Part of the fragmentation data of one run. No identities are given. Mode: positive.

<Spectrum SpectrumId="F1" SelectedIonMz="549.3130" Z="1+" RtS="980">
<x>532.068 531.127 527.677 522.220 521.318 506.234 504.091 503.207 481.564 480.341 478.166 465.151 464.161 450.170 447.701 441.138 437.210 436.047 429.221 420.128 408.203 407.256 399.078 392.142 382.104 381.145 380.034 379.415 352.746 346.976 338.254 334.319 294.010 267.795 266.200 166.905</x>
<ab>12 9 8 34 82 7 8 8 4 9 81 8 23 10 5 8 58 42 6 4 4 7 9 6 49 100 7 23 10 5 5 5 5 6 16 9</ab>
</Spectrum>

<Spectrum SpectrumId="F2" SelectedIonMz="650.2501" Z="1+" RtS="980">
<x>640.287 633.224 632.261 631.176 624.102 623.237 622.280 621.225 613.335 606.215 605.370 604.452 603.311 591.271 579.340 575.367 563.320 552.067 551.193 550.223 538.150 537.186 536.198 535.157 533.178 521.181 520.200 519.241 497.246 463.254 459.161 407.186 381.091 364.168 286.266 256.218</x>
<ab>5 37 98 35 6 16 100 26 8 6 22 12 10 5 8 7 7 8 21 5 15 74 16 8 6 6 16 6 16 8 16 9 5 7 6 5</ab>
</Spectrum>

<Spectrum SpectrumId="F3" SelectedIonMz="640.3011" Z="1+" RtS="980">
<x>624.239 623.254 622.328 621.115 603.424 594.161 569.253 567.135 566.276 556.215 555.181 539.272 538.195 537.221 526.937 511.195 509.296 508.330 507.044 480.200 470.236 468.105 467.201 453.271 438.212 425.186 417.073 416.180 410.206 399.183 395.340 353.215 352.117 340.092 301.051 256.176</x>
<ab>15 89 7 10 8 7 22 24 76 19 36 15 17 35 23 8 11 16 7 11 10 29 66 100 8 18 8 32 24 8 8 11 8 41 9 10</ab>
</Spectrum>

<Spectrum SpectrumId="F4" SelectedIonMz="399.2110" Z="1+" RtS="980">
<x>381.023 380.118 372.040 371.166 370.238 355.012 353.277 327.273 286.140 284.951 284.115 257.250 256.101 229.083 171.076 143.130</x>
<ab>6 5 7 49 5 7 5 15 58 14 100 4 23 6 58 18</ab>
</Spectrum>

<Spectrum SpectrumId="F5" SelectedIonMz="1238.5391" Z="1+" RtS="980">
<x>1221.481 1220.517 1219.463 1212.411 1211.572 1210.611 1202.519 1193.547 1192.461 1136.415 1126.572 1125.383 1107.358 1082.386 1068.293 1012.572 994.533 980.378 979.295 955.553 937.442 903.404 867.326 843.686 827.323 824.428 814.375 785.793 739.153 729.202 714.373 672.329 620.488 601.231 592.196 510.232</x>
<ab>82 100 14 12 43 61 19 8 12 11 15 19 14 11 19 11 11 9 12 10 8 11 9 11 10 8 9 9 9 8 8 13 15 18 10 11</ab>
</Spectrum>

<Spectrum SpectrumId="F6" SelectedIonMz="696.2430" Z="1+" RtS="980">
<x>680.260 679.220 678.300 677.398 669.265 668.258 667.221 666.208 652.216 651.139 650.202 649.196 639.290 631.218 626.309 614.277 609.270 605.109 592.377 587.240 584.297 583.258 582.332 570.415 566.182 565.102 546.220 541.297 497.026 483.986 469.057 460.131 456.128 450.302 426.309 342.209</x>
<ab>24 69 42 100 48 24 26 22 15 53 23 13 10 29 26 11 20 11 12 14 35 32 13 18 24 11 12 18 12 11 12 11 15 24 13 10</ab>
</Spectrum>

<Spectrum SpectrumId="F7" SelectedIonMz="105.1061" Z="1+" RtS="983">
<x>86.964 79.059 76.866</x>
<ab>8 100 19</ab>
</Spectrum>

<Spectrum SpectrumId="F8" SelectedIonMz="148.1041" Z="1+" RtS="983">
<x>131.021 130.101 119.045 106.061 105.113</x>
<ab>16 29 7 11 100</ab>
</Spectrum>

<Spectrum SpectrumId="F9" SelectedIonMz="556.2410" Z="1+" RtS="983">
<x>539.242 538.270 537.248 530.240 529.252 528.226 527.372 521.232 513.209 512.230 511.167 510.261 469.113 459.138 444.328 443.199 441.263 430.730 425.036 415.188 414.210 413.235 409.082 346.053 340.110 330.213 328.096 297.135 296.104 278.011 228.087 227.040 199.059</x>
<ab>45 100 15 4 22 77 7 4 6 4 10 5 4 25 12 16 8 4 4 6 5 4 6 7 4 13 6 7 32 7 7 40 5</ab>
</Spectrum>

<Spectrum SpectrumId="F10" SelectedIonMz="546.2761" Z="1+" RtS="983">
<x>530.212 529.257 528.237 511.231 502.061 501.207 488.860 462.146 461.159 450.144 449.249 444.115 443.158 442.249 433.162 432.129 428.281 427.181 414.172 383.092 382.181 354.142 331.129 314.101 295.183 286.170 285.193 267.996 267.066 256.934 227.140 198.979 170.057</x>
<ab>36 100 24 15 5 23 7 22 42 4 17 10 33 15 27 45 6 19 12 9 31 5 5 11 14 7 16 5 42 5 5 6 7</ab>
</Spectrum>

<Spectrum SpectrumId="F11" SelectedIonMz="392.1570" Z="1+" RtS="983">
<x>375.125 374.136 373.060 365.137 364.189 363.133 357.219 349.134 348.089 347.068 346.021 345.120 331.045 330.071 309.141 292.137 291.099 281.089 264.051 263.037</x>
<ab>17 27 26 4 16 11 5 5 12 10 11 5 5 12 14 19 100 6 15 75</ab>
</Spectrum>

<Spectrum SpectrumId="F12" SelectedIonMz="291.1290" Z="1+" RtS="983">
<x>282.130 281.022 264.015 263.080</x>
<ab>5 19 13 100</ab>
</Spectrum>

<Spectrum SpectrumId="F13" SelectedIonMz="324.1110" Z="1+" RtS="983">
<x>296.127 214.059 213.063 196.022 195.102 185.123 168.011 167.031</x>
<ab>13 6 41 13 100 13 7 65</ab>
</Spectrum>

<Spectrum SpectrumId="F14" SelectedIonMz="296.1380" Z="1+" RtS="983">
<x>279.049 278.076 250.102 213.060 212.098 195.114 167.044</x>
<ab>7 33 5 32 100 26 7</ab>
</Spectrum>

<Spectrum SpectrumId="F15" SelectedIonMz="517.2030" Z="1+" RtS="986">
<x>500.222 499.187 498.244 489.171 473.366 455.103 443.128 441.146 425.055 417.131 387.248 385.917 385.104 367.242 343.196 341.262 325.019 293.139 269.150 267.164 225.105 175.146</x>
<ab>15 100 11 9 6 4 21 7 12 9 5 4 13 5 18 4 8 5 11 38 10 5</ab>
</Spectrum>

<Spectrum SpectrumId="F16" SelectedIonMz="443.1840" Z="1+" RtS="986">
<x>426.238 425.146 399.063 385.072 367.104 328.085 327.132 309.151 270.117 269.059 225.096 193.910 193.091 175.184 157.103</x>
<ab>6 32 6 19 11 6 22 11 7 17 10 8 100 12 5</ab>
</Spectrum>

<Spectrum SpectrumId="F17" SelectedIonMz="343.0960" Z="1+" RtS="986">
<x>325.144 324.239 269.053 267.287 243.076 225.964 225.089 149.933 132.035 106.045</x>
<ab>79 7 100 6 10 11 77 7 27 16</ab>
</Spectrum>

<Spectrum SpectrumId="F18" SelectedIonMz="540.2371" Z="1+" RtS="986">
<x>522.253 521.121 513.306 512.247 495.272 493.255 469.193 443.216 439.253 427.197 426.256 415.182 399.186 398.159 297.098 280.106</x>
<ab>24 8 9 66 7 6 6 39 5 26 6 15 13 100 6 5</ab>
</Spectrum>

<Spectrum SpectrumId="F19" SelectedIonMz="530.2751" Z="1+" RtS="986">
<x>514.236 513.183 512.274 511.142 485.255 446.021 445.212 442.169 434.136 433.258 417.189 416.245 414.059 411.181 399.040 367.170 366.239 338.275 313.092 298.168 295.172 285.087 267.168 257.031 244.102 227.099 156.020</x>
<ab>13 100 9 4 16 9 74 10 7 10 60 13 4 22 8 5 50 5 6 11 25 9 13 5 5 12 5</ab>
</Spectrum>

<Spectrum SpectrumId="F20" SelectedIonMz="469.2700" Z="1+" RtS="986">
<x>452.218 451.257 450.263 442.231 441.269 440.201 434.196 433.282 432.209 426.162 425.249 424.343 423.203 407.994 399.173 398.205 395.245 367.130 357.198 349.252 329.226 275.194</x>
<ab>28 100 15 6 8 5 5 9 5 6 5 5 7 5 6 14 13 4 16 5 6 7</ab>
</Spectrum>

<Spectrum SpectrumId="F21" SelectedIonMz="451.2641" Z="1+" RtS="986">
<x>437.176 435.246 434.170 433.250 432.295 423.453 415.391 409.330 406.293 405.156 395.212 382.225 381.199 369.170 367.249 365.226 363.190 355.148 352.105 351.219 349.056 345.194 341.237 338.238 329.065 323.157 319.212 315.142 306.077 283.018 275.192 271.297 215.139 201.102 187.214 147.158</x>
<ab>9 12 31 100 53 13 12 14 13 9 32 9 20 8 18 50 15 11 11 10 9 14 11 9 21 19 10 37 17 8 8 8 14 9 8 8</ab>
</Spectrum>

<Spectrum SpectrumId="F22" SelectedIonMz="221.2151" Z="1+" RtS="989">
<x>203.195 193.208 167.051 165.034 153.048 136.073 126.125 122.123 86.103</x>
<ab>5 10 7 10 8 11 8 100 6</ab>
</Spectrum>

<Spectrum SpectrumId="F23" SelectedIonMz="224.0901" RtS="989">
<x>213.104 206.044 196.010 195.017 185.099 168.040 167.095 155.064 153.069</x>
<ab>15 7 13 100 4 9 46 4 14</ab>
</Spectrum>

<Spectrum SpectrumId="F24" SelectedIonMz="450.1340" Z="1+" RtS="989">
<x>432.138 431.212 422.270 421.173 414.245 413.257 408.181 407.115 406.334 405.199 403.157 392.943 377.916 374.037 356.232 337.110 336.101 335.116 318.027 317.072</x>
<ab>28 35 25 17 7 9 20 84 7 7 8 5 7 4 9 7 7 13 10 100</ab>
</Spectrum>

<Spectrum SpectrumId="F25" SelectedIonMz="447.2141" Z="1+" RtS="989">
<x>430.947 430.195 429.257 420.210 419.156 417.166 411.203 405.273 404.162 402.975 402.243 401.198 392.038 391.113 387.047 386.338 384.270 383.329 376.456 373.207 359.268 357.855 355.286 349.200 337.145 336.026 334.141 333.130 321.174 300.070 299.203 289.195 272.251 271.153 264.192 244.068</x>
<ab>7 54 69 44 100 14 12 9 10 14 18 22 7 12 4 8 5 5 4 6 5 6 22 5 8 6 13 16 5 9 27 4 7 9 9 17</ab>
</Spectrum>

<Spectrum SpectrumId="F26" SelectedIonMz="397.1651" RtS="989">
<x>387.177 379.118 369.031 367.096 353.128 305.118 281.129 279.193 265.185 203.062 191.063</x>
<ab>4 37 9 6 7 21 100 5 12 30 6</ab>
</Spectrum>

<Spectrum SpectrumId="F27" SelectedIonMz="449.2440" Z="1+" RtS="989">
<x>431.243 403.239 336.217 319.195 318.160 290.069 280.145 279.166 171.068 143.080</x>
<ab>19 17 20 18 100 8 12 89 23 6</ab>
</Spectrum>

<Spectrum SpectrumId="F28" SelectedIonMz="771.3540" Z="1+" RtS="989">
<x>754.399 753.353 744.413 743.386 659.275 658.260 640.379 601.321</x>
<ab>28 100 15 38 5 10 6 10</ab>
</Spectrum>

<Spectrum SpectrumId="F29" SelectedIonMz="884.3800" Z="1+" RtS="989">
<x>868.317 867.318 866.381 865.292 863.478 860.943 859.888 857.423 856.367 855.351 848.260 847.294 842.544 840.082 839.016 838.162 825.371 810.161 806.068 803.247 796.859 786.148 785.128 771.270 768.184 753.312 702.088 696.335 663.030 641.234 607.312 606.268 601.403 527.233 519.215 431.211</x>
<ab>6 40 100 36 6 5 7 16 38 8 12 12 5 13 30 8 5 7 6 5 5 5 8 12 12 12 5 6 5 5 11 32 15 13 5 7</ab>
</Spectrum>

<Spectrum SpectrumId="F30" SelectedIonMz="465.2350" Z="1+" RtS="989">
<x>448.235 447.210 446.203 438.198 437.157 436.119 429.241 423.273 422.179 421.111 420.208 419.192 418.200 409.199 405.254 395.126 394.074 384.186 383.253 382.194 381.242 375.173 369.240 368.016 365.177 355.155 352.163 351.261 350.157 335.032 323.124 322.151 321.150 311.040 299.055 212.089</x>
<ab>41 100 24 13 26 13 16 13 6 7 12 16 8 11 9 13 5 8 32 6 12 5 10 4 7 16 7 12 20 5 5 8 7 4 6 9</ab>
</Spectrum>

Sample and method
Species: Trichophyton erinacei
Mass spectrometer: Orbitrap Fusion
This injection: extract: HP-20 resin, acetone eluate; material: culture broth extract; strain: IMI 101051; medium: Sabouraud dextrose broth
Data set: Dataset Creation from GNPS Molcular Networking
